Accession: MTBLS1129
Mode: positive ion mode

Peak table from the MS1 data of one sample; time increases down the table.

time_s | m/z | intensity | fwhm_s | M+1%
478 | 891.535 | 2.6e3 | 16 | -
478 | 517.384 | 2.5e3 | 5 | -
478 | 191.127 | 2.4e3 | 16 | -
479 | 769.577 | 5.1e3 | 2 | -
479 | 677.550 | 4.1e3 | 10 | -
479 | 509.285 | 2.2e3 | 38 | -
479 | 312.152 | 2.1e3 | 13 | -
479 | 220.026 | 4.7e3 | 4 | -
479 | 799.546 | 4.5e3 | 2 | -
479 | 231.135 | 2.1e3 | 3 | -
479 | 425.214 | 5.9e3 | 3 | -
479 | 189.113 | 4.8e3 | 107 | -
479 | 218.148 | 4.0e3 | 3 | -
479 | 421.230 | 2.7e3 | 3 | -
479 | 863.508 | 2.4e3 | 18 | -
479 | 364.262 | 2.3e3 | 22 | -
479 | 104.107 | 3.9e3 | 43 | -
479 | 628.531 | 2.2e3 | 10 | -
479 | 97.968 | 2.2e3 | 29 | -
479 | 342.277 | 2.1e3 | 4 | -
479 | 382.314 | 2.0e3 | 3 | -
480 | 466.534 | 3.4e3 | 4 | 40
480 | 553.308 | 2.1e3 | 3 | -
480 | 950.485 | 2.0e3 | 4 | -
480 | 312.159 | 2.0e3 | 4 | -
480 | 167.987 | 7.8e3 | 90 | -
480 | 310.307 | 6.1e3 | 2 | -
480 | 199.966 | 3.8e3 | 4 | -
480 | 166.988 | 3.4e3 | 26 | -
480 | 179.062 | 3.2e3 | 2 | -
480 | 453.169 | 3.0e3 | 8 | -
480 | 225.196 | 2.4e3 | 38 | -
480 | 382.323 | 2.1e3 | 6 | -
481 | 422.302 | 8.1e3 | 6 | 24
481 | 478.328 | 5.0e3 | 14 | -
481 | 360.323 | 3.4e3 | 6 | -
481 | 729.584 | 3.3e3 | 30 | -
481 | 315.193 | 3.2e3 | 16 | -
481 | 908.505 | 2.6e3 | 7 | -
481 | 824.551 | 6.6e3 | 16 | -
